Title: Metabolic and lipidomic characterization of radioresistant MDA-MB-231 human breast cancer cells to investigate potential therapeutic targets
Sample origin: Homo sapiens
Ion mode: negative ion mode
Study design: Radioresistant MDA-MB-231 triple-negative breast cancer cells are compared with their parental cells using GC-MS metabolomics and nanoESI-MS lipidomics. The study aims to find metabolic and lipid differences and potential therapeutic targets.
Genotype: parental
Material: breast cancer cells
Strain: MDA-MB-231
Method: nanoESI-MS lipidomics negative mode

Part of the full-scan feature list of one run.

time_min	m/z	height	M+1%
0.12	858.5	2.5e3	-
0.12	805.5	3.7e3	-
0.12	540.1	3.5e3	-
0.12	1012.6	3.2e3	-
0.12	812.5	3.0e3	-
0.12	1064.6	3.0e3	-
0.12	759.1	4.3e3	-
0.12	592.5	4.0e3	-
0.12	774.5	3.5e3	-
0.12	747.2	3.3e3	-
0.12	811.3	2.7e3	-
0.13	835.6	6.4e3	-
0.13	758.9	3.9e3	-
0.13	596.5	3.8e3	-
0.13	1062.6	3.0e3	-
0.13	1088.6	3.0e3	-
0.13	588.7	5.2e3	-
0.13	790.6	4.4e3	-
0.13	576.1	3.4e3	-
0.13	569.1	2.8e3	-
0.13	581.6	2.6e3	-
0.13	639.0	2.4e3	-
0.13	556.2	2.9e3	-
0.13	817.4	2.8e3	-
0.13	622.1	2.7e3	-
0.13	646.9	2.5e3	-
0.13	886.5	5.8e3	-
0.13	757.9	4.4e3	-
0.13	889.6	4.0e3	-
0.13	581.1	3.5e3	-
0.13	579.3	3.1e3	-
0.13	1068.2	3.0e3	-
0.13	1014.5	2.6e3	-
0.13	582.1	5.2e3	-
0.13	861.6	4.1e3	-
0.13	773.7	3.2e3	-
0.13	1064.0	2.9e3	-
0.13	764.6	2.9e3	-
0.13	635.0	2.9e3	-
0.13	619.0	2.7e3	-
0.14	747.6	6.6e3	-
0.14	761.6	5.6e3	38
0.14	559.9	5.1e3	-
0.14	557.2	5.0e3	-
0.14	790.4	4.7e3	64
0.14	810.6	3.7e3	-
0.14	836.5	3.9e3	-
0.14	631.0	3.6e3	-
0.14	819.4	3.4e3	-
0.14	592.9	3.2e3	-
0.14	830.8	2.8e3	-
0.14	617.9	2.6e3	-
0.14	512.3	2.5e3	-
0.14	533.6	2.5e3	-
0.14	610.3	6.7e3	-
0.14	538.7	4.7e3	-
0.14	836.3	3.9e3	-
0.14	614.4	2.4e3	-
0.14	720.6	2.4e3	-
0.14	595.3	5.6e3	-
0.14	616.1	5.2e3	-
0.14	550.1	3.5e3	-
0.14	507.0	2.6e3	-
0.14	862.9	2.5e3	-
0.15	589.3	4.4e3	-
0.15	813.7	2.4e3	80
0.15	583.4	6.8e3	-
0.15	1064.9	2.6e3	-
0.15	626.2	2.4e3	-
0.15	582.6	6.6e3	-
0.15	790.4	5.1e3	-
0.15	569.1	2.9e3	-
0.15	595.1	5.8e3	-
0.15	633.2	2.9e3	-
0.15	766.5	2.5e3	-
0.16	596.2	5.8e3	-
0.16	612.8	4.6e3	-
0.16	790.7	4.4e3	-
0.16	861.7	4.2e3	-
0.16	833.7	3.7e3	-
0.16	1065.9	3.6e3	93
0.16	774.8	3.2e3	-
0.16	721.6	2.7e3	-
0.16	807.5	6.6e3	-
0.16	612.8	4.8e3	-
0.16	789.8	4.3e3	-
0.16	552.1	3.1e3	-
0.16	748.6	5.8e3	-
0.16	844.4	2.9e3	-
0.16	837.7	2.8e3	-
0.16	640.0	2.7e3	-
0.16	1014.5	2.6e3	-
0.16	511.1	6.3e3	-
0.16	539.3	6.3e3	-
0.16	1038.5	4.0e3	-
0.16	810.5	3.6e3	-
0.16	762.3	3.4e3	-
0.16	551.2	3.1e3	-
0.16	552.4	3.1e3	-
0.16	600.0	3.1e3	-
0.16	746.6	3.0e3	-
0.16	598.3	2.7e3	-
0.16	577.7	2.5e3	-
0.16	560.2	6.2e3	-
0.16	889.6	3.5e3	-
0.16	615.1	3.2e3	-
0.16	539.9	3.1e3	-
0.16	865.5	2.6e3	-
0.16	812.3	2.4e3	-
0.17	557.1	4.8e3	-
0.17	533.0	3.4e3	-
0.17	549.4	2.6e3	-
0.17	1068.9	2.6e3	-
0.17	913.8	2.5e3	-
0.17	583.3	5.8e3	-
0.17	509.4	5.5e3	-
0.17	559.7	4.3e3	-
0.17	1064.6	3.3e3	-
0.17	883.7	2.9e3	-
0.17	845.5	2.6e3	-
0.17	886.6	6.6e3	-
0.17	836.6	4.5e3	-
0.17	510.1	4.0e3	-
0.17	783.6	4.0e3	-
0.17	617.3	3.7e3	-
0.17	1042.9	2.8e3	-
0.17	1037.5	2.6e3	-
0.17	759.5	4.9e3	-
0.17	592.1	4.2e3	-
0.17	606.4	4.1e3	-
0.17	1068.2	3.5e3	-
0.17	1039.9	2.6e3	-
0.17	599.2	2.5e3	-
0.18	556.9	5.3e3	-
0.18	580.2	3.7e3	-
0.18	838.5	3.3e3	-
0.18	859.6	2.9e3	-
0.18	865.5	2.7e3	-
0.18	1042.5	2.7e3	-
0.18	523.1	2.5e3	-
0.18	776.5	4.0e3	-
0.18	834.5	3.8e3	-
0.18	805.5	3.3e3	-
0.18	792.4	3.2e3	-
0.18	580.8	3.1e3	-
0.18	639.8	2.4e3	-
0.18	538.9	6.7e3	-
0.18	549.1	3.0e3	-
0.18	508.3	3.0e3	-
0.18	818.7	2.9e3	-
0.18	613.0	4.8e3	-
0.18	784.7	3.9e3	-
0.18	1014.6	2.9e3	78
0.18	750.5	2.8e3	-
0.18	863.6	6.5e3	-
0.18	557.8	3.5e3	-
0.18	1012.7	2.5e3	-
0.18	619.1	2.5e3	-
0.19	784.1	4.9e3	-
0.19	595.9	4.6e3	-
0.19	589.9	3.8e3	-
0.19	551.3	3.7e3	-
0.19	508.5	3.6e3	-
0.19	598.0	3.3e3	-
0.19	837.5	2.9e3	-
0.19	577.2	2.6e3	-
0.19	821.6	2.5e3	-
0.19	749.6	3.1e3	-
0.19	749.6	3.1e3	-
0.19	1067.6	3.1e3	-
0.19	552.2	3.0e3	-
0.19	642.1	2.8e3	-
0.19	789.3	6.1e3	-
0.19	818.5	5.4e3	-
0.19	833.5	4.7e3	-
0.19	596.5	4.5e3	-
0.19	864.6	4.3e3	-
0.19	556.8	4.0e3	-
0.19	832.5	2.9e3	-
0.19	1067.8	2.8e3	-
0.19	835.6	5.7e3	-
0.19	810.4	3.7e3	-
0.19	773.6	3.0e3	-
0.19	777.5	3.0e3	-
0.19	806.0	3.0e3	-
0.19	722.6	2.8e3	-
0.19	624.3	2.5e3	-
0.19	566.7	4.8e3	-
0.19	791.5	3.4e3	69
0.19	816.4	2.8e3	-
0.20	538.3	6.4e3	-
0.20	831.3	4.6e3	-
0.20	534.0	3.8e3	-
0.20	721.7	2.9e3	-
0.20	1042.4	2.6e3	-
0.20	558.7	6.8e3	-
0.20	609.3	5.9e3	-
0.20	578.0	5.6e3	-
0.20	538.7	5.5e3	-
0.20	837.4	2.9e3	-
0.20	1068.6	2.4e3	-
0.20	718.6	5.0e3	-
0.20	633.0	4.5e3	-
0.20	577.8	3.8e3	-
0.20	775.6	3.8e3	-
0.20	883.7	3.7e3	63
0.20	1063.5	2.6e3	-
0.20	612.0	5.4e3	-
0.20	861.6	5.1e3	-
0.21	616.1	6.2e3	-
0.21	576.1	3.7e3	-
0.21	614.0	3.3e3	-
0.21	507.1	3.0e3	-
0.21	640.3	2.5e3	-
0.21	566.7	5.4e3	-
0.21	1039.3	2.8e3	-
0.21	1088.0	2.6e3	-
0.21	647.1	2.5e3	-
0.21	789.5	6.3e3	-
0.21	613.0	4.4e3	-
0.21	889.6	3.6e3	-
0.21	746.6	3.4e3	-
0.21	605.1	3.0e3	-
0.21	816.4	2.8e3	-
0.21	857.7	2.5e3	-
0.21	508.8	5.4e3	-
0.21	758.2	5.2e3	-
0.21	1062.6	3.8e3	-
0.21	819.4	3.6e3	-
0.21	746.6	3.3e3	-
0.21	1064.2	2.9e3	-
0.21	534.1	4.5e3	-
0.21	1014.6	3.3e3	-
0.21	862.6	2.9e3	-
0.21	599.1	2.8e3	-
0.21	618.4	2.7e3	-
0.21	642.2	2.6e3	-
0.21	592.8	2.5e3	-
0.21	635.1	2.4e3	-
0.22	539.3	6.1e3	-
0.22	540.1	4.1e3	-
0.22	804.5	3.1e3	-
0.22	732.4	2.6e3	-
0.22	986.7	2.6e3	-
0.22	766.6	2.5e3	-
0.22	857.6	2.5e3	-
0.22	835.6	6.6e3	-
0.22	588.9	4.7e3	-
0.22	719.6	3.6e3	61
0.22	762.5	3.2e3	61
0.22	552.0	3.0e3	-
0.22	510.5	2.9e3	-
0.22	776.8	2.6e3	-
0.22	820.5	2.4e3	-
0.22	759.5	4.4e3	-
0.22	618.1	3.4e3	-
0.22	722.5	2.8e3	-
0.22	556.3	2.6e3	-
0.22	582.4	6.2e3	-
0.22	789.8	3.9e3	-
0.22	623.0	3.2e3	-
0.22	577.1	3.1e3	-
0.22	512.2	2.9e3	-
0.22	549.0	2.8e3	-
0.22	624.1	2.5e3	-
0.22	809.4	4.6e3	-
0.22	806.5	4.3e3	-
0.22	648.4	2.4e3	-
0.23	1038.7	3.3e3	-
0.23	637.0	2.9e3	-
0.23	806.9	4.0e3	-
0.23	834.8	3.3e3	-
0.23	764.5	2.4e3	-
0.23	785.4	6.8e3	-
0.23	538.1	6.6e3	-
0.23	568.2	6.6e3	-
0.23	761.0	6.1e3	-
0.23	836.5	5.3e3	-
0.23	775.6	3.5e3	-
0.23	747.2	3.4e3	-
0.23	596.8	2.5e3	-
0.23	511.2	5.4e3	-
0.23	790.4	4.8e3	72
0.23	594.9	4.4e3	-
0.23	774.5	3.7e3	-
0.23	630.9	3.5e3	-
0.23	1066.0	2.7e3	-
0.23	540.4	2.6e3	-
0.24	748.6	5.4e3	-
0.24	633.2	3.3e3	-
0.24	1040.5	3.0e3	102
0.24	864.6	4.2e3	-
0.24	632.3	3.3e3	-
0.24	508.7	5.5e3	-
0.24	560.5	5.3e3	-
0.24	550.1	3.6e3	-
0.24	777.6	3.5e3	-
0.24	836.2	3.4e3	-
0.24	569.2	3.3e3	-
0.24	791.4	3.1e3	-
0.24	834.5	4.4e3	-
0.24	590.1	3.9e3	-
0.24	551.1	3.7e3	-
0.24	1038.7	3.3e3	-
0.24	750.6	3.2e3	-
0.24	590.6	2.6e3	-
0.24	606.7	4.8e3	-
0.24	808.8	4.4e3	-
0.24	550.1	4.0e3	-
0.24	1066.8	3.7e3	-
0.24	889.8	3.2e3	-
0.24	579.0	3.1e3	-
0.24	812.4	3.0e3	71
0.24	819.2	2.9e3	-
0.24	749.8	2.6e3	-
0.24	1059.4	2.5e3	-
0.25	718.6	5.1e3	-
0.25	612.9	4.4e3	-
0.25	806.7	4.0e3	-
0.25	805.6	3.9e3	-
0.25	539.7	3.4e3	-
0.25	862.6	2.7e3	-
0.25	773.7	2.7e3	-
0.25	1063.1	2.6e3	-
0.25	836.7	3.6e3	-
0.25	567.4	4.3e3	-
0.25	783.9	3.8e3	-
0.25	845.5	2.8e3	78
0.25	1062.6	2.7e3	-
0.25	649.1	2.6e3	-
0.25	784.8	4.6e3	-
0.25	595.9	4.1e3	-
0.25	806.1	3.6e3	-
0.25	776.5	3.4e3	-
0.25	814.3	2.7e3	-
0.25	1012.6	2.7e3	-
0.25	1060.7	2.6e3	-
0.25	807.3	6.5e3	-
0.25	534.1	4.3e3	-
0.25	600.1	3.7e3	-
0.25	593.5	3.4e3	-
0.25	634.0	2.7e3	-
0.25	598.3	2.6e3	-
0.25	757.3	2.4e3	-
0.26	805.1	3.4e3	-
0.26	837.5	2.8e3	-
0.26	837.5	2.7e3	-
0.26	610.2	5.3e3	-
0.26	861.6	4.9e3	-
0.26	790.7	4.0e3	-
0.26	569.2	3.3e3	-
0.26	508.2	2.7e3	-
0.26	622.0	2.6e3	-
0.26	888.7	6.0e3	-
0.26	588.0	5.3e3	-
0.26	596.4	5.3e3	-
0.26	789.3	5.3e3	-
0.26	568.2	5.1e3	-
0.26	510.9	5.0e3	-
0.26	606.6	4.3e3	-
0.26	580.3	4.2e3	-
0.26	834.8	3.7e3	-
0.26	790.4	4.4e3	-
0.26	749.6	3.0e3	-
0.26	551.0	3.0e3	-
0.26	883.4	2.6e3	-
0.27	1066.7	4.9e3	-
0.27	719.6	3.5e3	-
0.27	844.4	2.7e3	-
0.27	626.2	2.5e3	-
0.27	511.5	4.2e3	-
0.27	835.1	3.0e3	-
0.27	1012.5	3.0e3	-
0.27	832.3	2.8e3	-
0.27	812.3	2.7e3	-
0.27	785.2	6.2e3	-
0.27	835.5	5.9e3	-
0.27	863.4	4.8e3	-
0.27	833.6	4.7e3	-
0.27	913.6	2.9e3	-
0.27	631.3	2.6e3	-
0.27	732.4	2.6e3	-
0.27	1089.5	2.5e3	-
0.27	783.2	2.4e3	-
0.27	610.6	6.0e3	-
0.27	861.6	4.4e3	72
0.27	616.9	3.3e3	-
0.27	556.2	2.4e3	-
0.27	582.5	6.3e3	-
0.27	716.5	2.6e3	-
0.27	618.5	2.5e3	-
0.28	556.9	5.4e3	-
0.28	758.4	5.1e3	-
0.28	834.0	4.2e3	-
0.28	589.3	3.9e3	-
0.28	593.4	3.3e3	-
0.28	591.3	3.0e3	-
0.28	766.6	2.9e3	-
0.28	598.1	2.8e3	-
0.28	750.6	2.6e3	77
